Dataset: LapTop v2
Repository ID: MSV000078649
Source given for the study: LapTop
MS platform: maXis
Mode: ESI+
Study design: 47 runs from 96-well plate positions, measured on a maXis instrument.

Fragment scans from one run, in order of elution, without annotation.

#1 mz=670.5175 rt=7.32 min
    136.1298|298
    193.1218|277
    207.1547|328
    209.2321|298
    227.1282|580
    253.1607|379
    271.1137|293
    345.2051|404
    361.2318|383
    401.2295|439
    401.2779|293
    444.1964|328
    459.2891|273
    514.3882|283
    515.3745|368
    531.3345|293
    541.8275|298
    556.1216|328
    584.7632|277
    587.5411|298
    602.3735|288
    651.4416|383
    652.4565|449
    667.4449|999
    667.9435|273
    668.0669|293
    668.4282|550
    668.4834|591

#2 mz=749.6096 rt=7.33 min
    105.0671|302
    125.0948|383
    267.1208|324
    277.2413|319
    279.1982|286
    283.2097|346
    290.1048|286
    326.2118|292
    392.3164|286
    395.7545|281
    401.2266|362
    403.2066|421
    431.2868|335
    465.1200|281
    495.3282|308
    520.2906|302
    546.3361|383
    575.7722|324
    577.4243|421
    610.3574|297
    639.3225|421
    648.4688|524
    736.9329|286
    738.1426|329
    746.5046|572
    747.0535|416
    747.4664|999
    747.8396|313

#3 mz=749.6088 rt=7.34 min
    109.1001|426
    112.8981|295
    142.0748|311
    147.0790|289
    149.1142|344
    199.1341|300
    209.1165|295
    249.1091|300
    254.1772|289
    262.2614|289
    306.8859|295
    311.1365|295
    314.2732|300
    362.7182|317
    401.2880|300
    421.2348|300
    439.2368|317
    445.9917|300
    447.3829|300
    495.3678|426
    605.3909|306
    622.0336|300
    634.4025|333
    690.9096|311
    745.4886|529
    746.5165|355
    747.4792|999
    747.5203|579

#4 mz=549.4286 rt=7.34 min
    53.9609|96
    97.1013|96
    108.0599|115
    113.0949|122
    145.0961|107
    150.1407|115
    161.1364|98
    172.1109|102
    180.0636|100
    184.9853|111
    195.8032|107
    202.2243|98
    209.0134|100
    209.0746|170
    211.0982|174
    214.1819|98
    215.1030|122
    227.1129|131
    249.1110|141
    265.1141|187
    267.1190|111
    279.2014|120
    291.1454|104
    339.2942|242
    472.7545|96
    506.7673|128
    546.2242|109
    547.3590|999

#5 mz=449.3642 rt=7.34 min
    65.9888|671
    123.0739|625
    145.0985|656
    164.1492|656
    171.0091|734
    177.0874|734
    178.1608|999
    179.1442|718
    186.1311|625
    187.1484|578
    202.1847|562
    208.1518|578
    232.2208|671
    246.1852|609
    251.1932|562
    255.2054|593
    263.1477|765
    283.1360|734
    283.1761|562
    301.2305|827
    343.9702|874
    345.3029|905
    360.3286|952
    370.0681|640
    381.2993|562
    432.7828|593
    434.2070|765
    447.2945|687

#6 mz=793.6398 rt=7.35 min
    181.1539|256
    251.1806|256
    307.1567|299
    321.1351|275
    325.1901|468
    325.9175|290
    344.1399|285
    344.1916|256
    366.1689|280
    367.2085|270
    369.1315|251
    399.2193|290
    412.2447|251
    449.3216|758
    449.3669|270
    450.3377|372
    491.3440|318
    495.3678|318
    547.3634|265
    598.3777|265
    709.2297|352
    727.5159|304
    789.5269|376
    789.5762|405
    790.0298|265
    790.5284|333
    791.5258|999
    791.6539|357

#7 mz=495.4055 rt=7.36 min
    63.9612|799
    125.0653|628
    125.1120|628
    159.1311|756
    194.0794|728
    201.1769|771
    209.1517|585
    213.1131|756
    217.1556|585
    218.8262|628
    220.2139|771
    237.1777|885
    247.1695|599
    247.2351|742
    265.1519|614
    273.1675|671
    293.1689|685
    311.2002|599
    312.3132|585
    324.3723|699
    335.2529|771
    372.2409|642
    389.2624|614
    405.8708|714
    429.2990|671
    441.3599|756
    493.3411|928
    493.3585|999

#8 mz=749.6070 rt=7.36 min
    53.0736|555
    91.0536|555
    128.9557|726
    147.1178|545
    151.0805|525
    171.1057|585
    175.1138|525
    249.1116|565
    249.1398|535
    252.1463|525
    287.1524|525
    289.1778|575
    315.1556|555
    323.1379|565
    333.1861|555
    399.2160|545
    475.3531|656
    489.2577|525
    506.4011|575
    563.3958|525
    663.4293|535
    745.4238|596
    745.4875|636
    746.4595|717
    746.5016|545
    746.5121|777
    747.4515|565
    747.5093|999

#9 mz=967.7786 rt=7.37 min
    111.1180|536
    123.0410|479
    123.1094|455
    187.1113|471
    190.7747|552
    237.0705|495
    256.1919|447
    302.1671|495
    305.2305|471
    361.2357|439
    449.3210|780
    456.2430|674
    456.3467|463
    479.3560|585
    485.2580|536
    486.2559|625
    495.3593|771
    497.3831|447
    499.3498|439
    549.3976|487
    716.4461|455
    767.5289|495
    833.5403|463
    963.6968|536
    964.5739|690
    964.6743|576
    965.6295|999
    965.7229|861

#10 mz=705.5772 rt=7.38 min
    95.0491|557
    95.0821|705
    133.0250|557
    139.1136|536
    172.1060|536
    183.0973|557
    184.0753|579
    251.1276|652
    299.2706|705
    307.1471|568
    323.2417|547
    366.1925|557
    377.2235|778
    403.3031|557
    405.2222|621
    449.2172|758
    451.3293|705
    517.3564|579
    523.3622|663
    529.3432|799
    536.3663|768
    549.3622|684
    559.4570|557
    687.4375|579
    688.4566|652
    693.6580|557
    701.4756|999
    703.4709|810

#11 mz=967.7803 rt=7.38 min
    95.0928|483
    137.1334|500
    173.1338|807
    189.1621|649
    287.1762|483
    299.1502|508
    389.2547|474
    395.3313|966
    423.4194|524
    438.3490|500
    449.3215|999
    450.3466|716
    451.3214|558
    455.3499|982
    456.3635|733
    457.3436|591
    505.3481|516
    521.3876|500
    535.3997|483
    537.4814|500
    834.5571|491
    884.8109|575
    963.6162|708
    964.5561|483
    964.6171|558
    964.6646|874
    965.6518|641
    965.6989|658

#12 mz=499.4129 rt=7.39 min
    97.0682|582
    100.0511|346
    101.0561|346
    131.0872|425
    159.0811|362
    164.1597|386
    169.0880|386
    170.9731|346
    196.1182|417
    217.1485|637
    233.1859|433
    236.2599|409
    263.1644|409
    266.1147|456
    275.1597|393
    282.0802|456
    339.2970|567
    348.2810|433
    374.6621|464
    379.2449|362
    395.1303|354
    417.2510|393
    441.3591|999
    463.2827|386
    482.3898|362
    495.8491|622
    496.3355|606
    497.3544|700

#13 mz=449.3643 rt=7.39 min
    154.9622|543
    172.1269|588
    177.1248|647
    181.0285|514
    183.1000|543
    187.1176|999
    193.0779|573
    193.1055|411
    194.0989|529
    202.1653|470
    206.1203|543
    226.1225|661
    242.1433|617
    267.1667|573
    316.8207|470
    319.1682|691
    327.3051|470
    335.2239|529
    352.3005|647
    358.6553|558
    364.1633|617
    377.3343|455
    406.3438|455
    410.3501|573
    437.8412|573
    447.2534|543
    447.3112|529
    447.3838|558

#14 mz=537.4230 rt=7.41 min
    97.0995|385
    105.0693|362
    111.0783|378
    120.0856|346
    131.0838|425
    132.0886|338
    189.1550|432
    191.1210|401
    197.0885|330
    207.1003|378
    211.1408|472
    219.1676|401
    267.1147|338
    282.3039|354
    299.0607|330
    307.1862|401
    314.2703|362
    314.2985|378
    327.2888|330
    337.2732|590
    461.3287|330
    464.0662|370
    479.3633|330
    491.2964|401
    521.9391|346
    534.3880|999
    535.3195|496
    535.3787|684

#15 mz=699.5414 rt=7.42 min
    95.0452|241
    135.0486|202
    135.0787|291
    169.0802|184
    178.1425|188
    185.0695|181
    197.1136|326
    226.9524|344
    243.1375|188
    245.1478|209
    287.1255|181
    291.2986|216
    305.1698|177
    331.2062|188
    345.2592|184
    374.0464|188
    389.3214|177
    401.2277|751
    402.2334|220
    403.2371|241
    447.3016|206
    460.4919|188
    577.4346|177
    632.4562|220
    691.4390|191
    695.4855|184
    696.4714|439
    697.4700|999

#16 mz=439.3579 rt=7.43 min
    109.1046|423
    119.0919|670
    133.0939|999
    137.1319|505
    140.0676|505
    145.1013|470
    159.1138|447
    163.1143|729
    175.1535|494
    185.1318|505
    186.1831|470
    189.0923|599
    191.1487|388
    207.1409|623
    210.1453|423
    215.1153|494
    231.1258|552
    238.1651|470
    241.1573|470
    248.0866|458
    260.7571|411
    268.8728|505
    317.1714|435
    323.1740|541
    339.2264|611
    363.1927|435
    373.1896|541
    396.3015|400

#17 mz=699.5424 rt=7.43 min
    53.9304|245
    157.1034|232
    199.1515|241
    227.1195|332
    249.1118|427
    334.1946|254
    337.0616|263
    399.2298|313
    401.2295|999
    402.2357|595
    418.7108|241
    419.2456|327
    423.1865|250
    431.3331|377
    445.2280|268
    445.2586|350
    483.4345|277
    540.4592|241
    553.3689|232
    637.4679|363
    663.2815|241
    683.4742|332
    695.5086|277
    696.4508|377
    696.4688|332
    696.4846|332
    697.4634|959
    697.5840|268

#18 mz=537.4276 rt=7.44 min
    67.9892|531
    95.0453|531
    99.0433|447
    111.0825|468
    121.1033|406
    123.1161|406
    135.0857|406
    143.0034|489
    179.1154|489
    186.0746|500
    209.1031|427
    211.0961|666
    231.1530|572
    234.1132|500
    243.1315|406
    283.0598|531
    307.2143|500
    347.1613|708
    354.3153|447
    409.2836|437
    435.3775|427
    467.3452|479
    493.3751|437
    527.1544|468
    534.3774|895
    535.3563|781
    535.3970|999
    535.8556|677

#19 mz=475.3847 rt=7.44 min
    97.1016|357
    109.1004|300
    142.0870|406
    147.1325|300
    154.1366|463
    159.1062|357
    161.0965|357
    162.1026|495
    165.0886|366
    167.0566|560
    167.0776|398
    188.1255|390
    191.1789|309
    198.1341|300
    201.1658|406
    223.1342|999
    231.1741|398
    253.1264|309
    276.2759|366
    284.1512|455
    284.2253|406
    311.2005|309
    349.2653|382
    359.2508|341
    413.4014|317
    459.1576|309
    473.3051|487
    473.3419|349

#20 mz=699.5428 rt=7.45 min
    156.0953|174
    171.0998|197
    173.1195|247
    198.0862|177
    226.9514|251
    290.1829|180
    313.2776|291
    319.2284|184
    327.6574|180
    391.2106|184
    401.2334|461
    402.2299|364
    417.2141|197
    419.2221|274
    427.2124|177
    460.2654|184
    470.8459|187
    480.4171|217
    483.3737|267
    662.4352|317
    694.6894|184
    695.4736|257
    695.4931|224
    696.4231|274
    696.4666|234
    696.4798|267
    697.4066|261
    697.4653|999

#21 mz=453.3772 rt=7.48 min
    52.9996|533
    95.0838|333
    103.0527|362
    128.0876|485
    129.0685|428
    132.0518|362
    133.0614|514
    147.1215|495
    157.0781|343
    159.1132|999
    173.1351|866
    174.1413|438
    180.8116|390
    182.7984|400
    197.1272|371
    201.1625|485
    223.0437|343
    223.1680|343
    241.1934|362
    245.1209|495
    265.2487|438
    304.0708|495
    321.3027|371
    322.1588|352
    367.7766|476
    395.2878|381
    435.3350|409
    437.1042|428

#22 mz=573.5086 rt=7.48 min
    106.0641|491
    109.1030|516
    125.0985|483
    153.1256|440
    177.1298|432
    184.9961|381
    191.0922|559
    195.1388|398
    231.1947|406
    235.1299|423
    237.1069|415
    249.1238|457
    254.2027|373
    260.1115|440
    293.1406|423
    299.3044|415
    317.1304|415
    319.1605|398
    358.0976|415
    365.3248|483
    453.3528|719
    493.3297|483
    505.3567|406
    511.8565|406
    553.3287|516
    553.7004|381
    571.3466|575
    571.4128|999

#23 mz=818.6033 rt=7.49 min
    107.1009|303
    195.1249|357
    226.9500|557
    267.1532|345
    321.2274|309
    391.2811|381
    409.0574|339
    453.3323|394
    457.1815|309
    474.3645|369
    501.2451|315
    505.3772|315
    527.6874|406
    537.3837|327
    550.3312|333
    636.5865|569
    637.5915|545
    654.6082|545
    697.9527|345
    743.6797|309
    785.5355|351
    786.0722|357
    786.9534|339
    815.5206|908
    815.5596|769
    815.6591|394
    816.5180|999
    818.6065|697

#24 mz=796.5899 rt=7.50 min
    109.8932|316
    112.0740|354
    153.8923|342
    176.1207|380
    207.1265|354
    242.1589|367
    282.1772|323
    293.2174|518
    337.2040|361
    431.2629|443
    436.2784|342
    492.1788|348
    493.3397|392
    493.8080|348
    551.3577|481
    600.4533|405
    626.7360|367
    661.4186|354
    665.4825|392
    760.9495|329
    792.4148|417
    792.5507|588
    793.5262|816
    794.0502|493
    794.4302|392
    794.4877|999
    794.5450|531
    794.9998|531

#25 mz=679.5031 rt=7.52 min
    115.0769|205
    139.0738|186
    157.0816|252
    201.1348|194
    211.0979|244
    227.1297|248
    246.9947|190
    251.1435|201
    274.1580|240
    280.1499|201
    347.0872|236
    349.2430|228
    383.1937|197
    383.2209|190
    389.2236|205
    389.2981|217
    397.3255|383
    423.1991|611
    483.3847|194
    491.3398|550
    492.3449|426
    505.3519|356
    506.3552|542
    563.4088|205
    662.4726|313
    675.4574|213
    676.4609|383
    677.4558|999

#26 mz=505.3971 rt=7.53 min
    109.0589|433
    144.0612|488
    145.0989|999
    146.9010|577
    153.1555|422
    162.1034|500
    163.0712|466
    173.1015|544
    184.8827|466
    213.8135|433
    223.1329|510
    224.1277|455
    239.0866|488
    249.1101|921
    251.1208|488
    252.8752|477
    259.0004|510
    299.1813|521
    338.2346|500
    379.3303|444
    391.2230|466
    427.3364|621
    436.3781|633
    441.3034|577
    489.3516|466
    503.3437|721
    503.3541|788
    503.8319|444

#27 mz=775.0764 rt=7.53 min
    144.0803|157
    183.0962|176
    217.0943|231
    229.2101|160
    243.1718|173
    267.1639|226
    268.8695|165
    270.2996|168
    272.2057|149
    334.0637|143
    362.9199|187
    397.3215|311
    398.3289|215
    463.2930|168
    503.3008|195
    535.3656|151
    552.2094|143
    603.4294|190
    704.4756|154
    705.4623|151
    714.5586|149
    716.1701|149
    757.5167|173
    771.4930|308
    771.5406|250
    772.5175|179
    772.5705|245
    773.5333|999

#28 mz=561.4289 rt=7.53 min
    95.0840|282
    135.9677|320
    191.7733|261
    209.1146|592
    229.1318|261
    233.1173|625
    236.0003|261
    249.1117|793
    250.1086|293
    263.1581|310
    285.1681|282
    297.1486|304
    305.1351|999
    305.1866|272
    306.1474|364
    307.1902|320
    313.2720|429
    328.1837|261
    411.3625|272
    475.3926|272
    491.3550|299
    499.3293|413
    518.3749|277
    518.7235|261
    521.6307|364
    524.8665|565
    558.3962|293
    559.4033|554

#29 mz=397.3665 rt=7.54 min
    59.9346|383
    96.0871|593
    97.0642|407
    105.0682|476
    107.0803|383
    113.9807|453
    120.8734|383
    145.0963|360
    168.9792|999
    171.1159|360
    183.1186|407
    199.1511|465
    218.8996|407
    231.2766|383
    244.0436|558
    244.1274|488
    253.1956|372
    255.1612|395
    258.0504|546
    263.2642|442
    270.0768|790
    285.9909|546
    319.0222|360
    332.7052|476
    336.8968|523
    370.0341|476
    385.3526|581
    395.3750|395

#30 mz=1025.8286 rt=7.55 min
    169.1033|392
    221.0762|385
    223.1003|407
    233.1210|429
    291.1864|532
    293.1544|407
    303.1944|488
    407.2538|636
    413.3319|451
    418.2545|422
    432.2291|466
    443.3253|414
    505.3514|999
    549.3849|422
    561.3738|673
    563.4048|392
    567.3719|392
    587.3835|599
    590.4202|436
    666.4030|503
    752.4835|414
    798.0604|444
    872.5591|407
    1010.6605|496
    1021.7103|599
    1022.6348|525
    1023.6161|496
    1023.6952|488

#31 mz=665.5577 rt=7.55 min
    149.1216|266
    161.0997|257
    180.1091|289
    185.1234|247
    209.0783|392
    313.2757|485
    314.2757|331
    333.2459|275
    353.1922|322
    353.2289|873
    354.2419|275
    360.7443|275
    361.2317|266
    408.2336|401
    409.2538|747
    413.2592|257
    477.3188|331
    542.4146|313
    607.4651|271
    637.9609|252
    647.4608|261
    661.3448|285
    662.3658|999
    662.4665|551
    662.7581|275
    662.9319|294
    663.3537|401
    663.4772|906

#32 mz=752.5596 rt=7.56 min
    158.9645|191
    184.0761|160
    259.1760|154
    268.1489|210
    284.2985|157
    349.1978|216
    353.2226|174
    353.2991|334
    354.3134|185
    421.2326|222
    421.3040|152
    423.3181|230
    435.8873|177
    490.3665|168
    493.2401|152
    505.3481|188
    506.3594|275
    542.3046|157
    617.3237|191
    715.4507|174
    715.9667|154
    748.4301|238
    748.4792|188
    748.5316|314
    749.4034|895
    749.4879|999
    750.4259|469
    750.4860|803

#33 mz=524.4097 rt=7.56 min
    109.1045|299
    113.0550|363
    124.1220|376
    125.0975|541
    135.0787|318
    136.1207|312
    142.9381|999
    149.1315|318
    168.1326|325
    221.1222|312
    227.0923|363
    313.2756|439
    353.2957|325
    359.1903|376
    391.3250|299
    483.3273|337
    484.3391|516
    485.3542|350
    486.3706|337
    495.7584|305
    501.4998|325
    516.9706|331
    521.3356|503
    521.3818|917
    522.3386|426
    522.3824|554
    522.4152|395

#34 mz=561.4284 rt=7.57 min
    62.9758|358
    88.0186|252
    137.0899|242
    213.0435|262
    233.1131|308
    234.1252|308
    243.1376|262
    249.1084|999
    261.1489|293
    264.1169|267
    283.1499|293
    289.1949|298
    305.1344|802
    305.1715|288
    310.3099|298
    317.1665|343
    437.3171|252
    445.2939|368
    494.3526|353
    503.3741|298
    524.3563|257
    524.8643|878
    525.3732|298
    538.6622|323
    542.5692|242
    556.6995|252
    559.3932|692
    559.4550|434

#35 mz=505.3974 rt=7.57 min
    96.0969|563
    123.0741|514
    161.0888|436
    163.1219|446
    173.0819|573
    195.1041|417
    200.2529|466
    210.0846|495
    219.1470|446
    239.2371|466
    247.1428|446
    249.1010|718
    250.1045|446
    251.1276|524
    255.0090|436
    296.1551|417
    296.2749|563
    318.1317|427
    388.1060|398
    447.0978|427
    457.3396|611
    461.3564|699
    496.1481|573
    498.6805|563
    502.3120|446
    503.3083|407
    503.3552|999
    503.4611|456

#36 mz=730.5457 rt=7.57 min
    221.1208|55
    227.1322|98
    275.1036|54
    335.1912|55
    359.3185|58
    371.1830|63
    390.3108|60
    453.2498|171
    471.2490|65
    483.3739|68
    501.3942|61
    539.3931|92
    558.3005|69
    647.4628|68
    659.4540|55
    661.3489|61
    662.3910|80
    665.4974|180
    671.4617|59
    711.5031|59
    712.4437|65
    726.5930|63
    727.4715|101
    727.5309|122
    727.5700|172
    728.0870|80
    728.4985|999
    729.0046|783

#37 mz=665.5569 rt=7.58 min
    109.1024|111
    119.0918|111
    125.0943|181
    167.1414|121
    196.0541|113
    211.0947|145
    215.9296|117
    237.1471|115
    284.1077|113
    313.2722|123
    353.2274|308
    391.2090|157
    407.2716|199
    409.2610|310
    507.3629|133
    540.4452|113
    541.4041|153
    542.4113|277
    544.4189|119
    569.6627|133
    595.4056|189
    661.3588|167
    662.3627|999
    662.4528|193
    662.9509|177
    663.0967|115
    663.3605|522
    663.4706|406

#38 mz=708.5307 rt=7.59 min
    111.0888|27
    144.0850|32
    153.0898|27
    158.9700|38
    211.0961|71
    227.1272|28
    232.1335|27
    260.1601|28
    269.2315|27
    306.1416|31
    309.1346|26
    335.1673|31
    365.1434|51
    411.3660|27
    463.3365|27
    483.3631|30
    524.3680|31
    548.5331|27
    678.9260|28
    681.0936|26
    704.4957|106
    705.3839|999
    705.4821|104
    705.8386|34
    706.2775|31
    706.3866|454
    706.4816|111
    706.9678|29

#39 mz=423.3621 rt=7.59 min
    53.0287|365
    82.9557|374
    107.0826|374
    116.9832|326
    129.0687|374
    145.1013|999
    157.1034|326
    169.9010|461
    175.1482|413
    184.8965|336
    185.1291|394
    187.0251|442
    189.0074|326
    195.8983|317
    196.0987|279
    213.1655|336
    223.1659|403
    230.9776|451
    255.1997|355
    262.1718|403
    321.1394|490
    326.7298|547
    375.1974|413
    409.3358|442
    418.8490|298
    420.2379|384
    421.2299|365
    421.3107|298

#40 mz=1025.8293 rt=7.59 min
    139.1582|375
    204.0273|389
    211.1467|360
    321.1323|360
    336.2260|382
    347.1649|477
    385.2516|397
    387.2542|529
    387.2906|389
    407.2102|397
    434.8796|389
    471.1788|389
    472.3104|375
    483.2638|441
    531.3746|492
    561.3508|536
    589.4077|426
    621.4302|500
    661.3549|617
    729.5493|382
    863.5746|382
    892.6066|404
    927.5914|397
    955.6910|500
    985.5765|433
    1021.7509|419
    1022.6299|500
    1023.7183|999

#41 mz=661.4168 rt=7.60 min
    121.0989|76
    133.0975|80
    142.9409|170
    151.0380|78
    151.1152|77
    211.0942|95
    221.0775|84
    239.0855|214
    243.1214|157
    261.1316|77
    291.2071|96
    353.2354|145
    361.2324|196
    375.2000|104
    381.8401|82
    409.2624|123
    441.1221|78
    441.4647|78
    507.3655|78
    541.4083|563
    541.5018|100
    542.4142|204
    542.6898|77
    547.3713|88
    581.4000|150
    591.3514|91
    657.4630|81
    659.4675|999

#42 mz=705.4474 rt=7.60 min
    151.0431|122
    195.0617|97
    215.1910|93
    239.0896|217
    245.0421|102
    265.1010|143
    279.1633|104
    289.1442|104
    309.1438|113
    359.8993|98
    365.1387|310
    373.8117|93
    380.2564|93
    392.2501|95
    393.2235|106
    395.2451|107
    401.2295|190
    411.3135|98
    419.2390|168
    449.2028|156
    527.3550|104
    585.4355|820
    586.4337|286
    587.4459|107
    701.4860|97
    702.4678|109
    703.1859|113
    703.4984|999

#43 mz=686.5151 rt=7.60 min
    157.0959|661
    181.1062|430
    209.0802|899
    219.2207|461
    246.1515|430
    319.1612|446
    339.2263|446
    353.2282|707
    361.2284|500
    385.2366|515
    389.2518|546
    433.1686|469
    433.2223|607
    533.3823|523
    541.5369|423
    555.5507|430
    602.6332|515
    603.4453|507
    604.4469|430
    617.3307|492
    669.2971|453
    683.3530|476
    683.4421|676
    683.4775|699
    684.4382|861
    684.4769|999
    684.9486|884
    684.9966|423

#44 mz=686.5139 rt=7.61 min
    137.0597|287
    179.1499|323
    209.0762|430
    235.0969|318
    319.1528|441
    375.2468|292
    387.2476|564
    405.1584|379
    414.1820|302
    426.2846|297
    494.3870|430
    503.3376|364
    533.3809|466
    549.3765|405
    562.6602|318
    602.7261|348
    603.4472|753
    604.4514|318
    606.4408|287
    650.4231|415
    673.5142|302
    682.4833|292
    683.4565|999
    683.4753|994
    684.4566|712
    684.5169|410
    684.5258|553
    684.9415|364

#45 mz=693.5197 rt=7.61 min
    125.0961|154
    147.1261|120
    159.1162|116
    171.1064|125
    189.1102|138
    209.0803|148
    211.0934|579
    212.1014|127
    227.1250|127
    235.9392|115
    249.1108|281
    267.1148|173
    415.2284|120
    437.2148|798
    438.2186|161
    439.2185|118
    483.3627|208
    503.3305|182
    505.3506|999
    506.3534|344
    507.3570|154
    664.4367|281
    689.4894|125
    689.5082|175
    690.4917|217
    690.5417|164
    691.4537|925
    691.5044|667

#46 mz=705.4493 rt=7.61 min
    78.1041|135
    142.9412|219
    195.0531|155
    226.9527|167
    239.0896|325
    265.8975|143
    279.0825|221
    287.1481|204
    309.1762|133
    331.1877|133
    379.2489|135
    401.2289|278
    421.3108|180
    489.3505|143
    541.4079|138
    561.3848|170
    585.4379|768
    586.4389|463
    587.4299|150
    638.4291|214
    667.6725|138
    702.4664|133
    702.5306|150
    702.5745|150
    702.6799|150
    702.9804|185
    703.4995|999
    705.4525|635

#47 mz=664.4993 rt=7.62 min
    139.1231|62
    155.1083|66
    157.0568|68
    207.1637|62
    283.2003|65
    313.2771|65
    371.2751|67
    407.2552|84
    437.3464|65
    461.0813|68
    481.3467|73
    541.4052|76
    545.5565|83
    551.3962|99
    575.4155|65
    596.4431|74
    597.4164|66
    649.4387|66
    660.4684|68
    660.4846|135
    661.2344|77
    661.3571|999
    661.4631|350
    661.5729|83
    661.9351|72
    662.3607|610
    662.4664|307
    662.5262|83

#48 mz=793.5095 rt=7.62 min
    117.0392|170
    157.1034|170
    170.1214|170
    184.0721|214
    206.1032|170
    217.0474|214
    225.1100|194
    336.1531|194
    353.2270|167
    440.3666|177
    443.2757|184
    500.2806|170
    511.3449|170
    535.2865|237
    539.3688|180
    631.4591|177
    668.4675|197
    673.4868|999
    674.4952|745
    789.5542|204
    790.5119|324
    790.5426|267
    790.6223|244
    790.8593|187
    791.5327|779
    791.5569|521
    791.5793|638
    792.0086|277

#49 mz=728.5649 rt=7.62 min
    123.1205|231
    215.1502|239
    227.1314|287
    227.1584|214
    291.1597|360
    346.1691|235
    401.2300|243
    456.2136|227
    470.2548|429
    484.3651|311
    489.3373|231
    505.3460|251
    543.2922|263
    560.3089|239
    638.6351|227
    647.4627|324
    648.4695|223
    664.4465|477
    665.4471|332
    686.4595|332
    692.4856|231
    698.7583|235
    699.1946|235
    724.5163|283
    725.4735|999
    725.5587|320
    726.4979|813
    727.0398|303

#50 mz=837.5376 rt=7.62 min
    82.0255|214
    135.1227|240
    148.1086|274
    158.9641|439
    195.0976|222
    195.1226|233
    207.1036|282
    226.9542|330
    245.0484|210
    283.1266|195
    307.1968|222
    318.1779|252
    343.1492|195
    441.2057|263
    469.3419|207
    488.3496|210
    522.2985|207
    526.6703|259
    588.3716|214
    664.4752|240
    717.5203|548
    770.4988|199
    771.4737|210
    833.6158|312
    834.5878|597
    834.6301|425
    835.5696|702
    837.5400|999

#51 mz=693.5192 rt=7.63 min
    107.0857|240
    125.0955|157
    143.1071|183
    171.1019|397
    193.0824|181
    197.0809|124
    211.0937|696
    212.0961|163
    227.1268|501
    228.1302|140
    249.1102|176
    351.2051|205
    353.2263|129
    401.2347|127
    436.2209|116
    436.2695|122
    437.2106|606
    483.3690|225
    505.3488|999
    506.3523|567
    507.3597|379
    523.3608|261
    629.4213|116
    664.4413|395
    664.9585|153
    690.4797|164
    691.4774|432
    691.4993|391
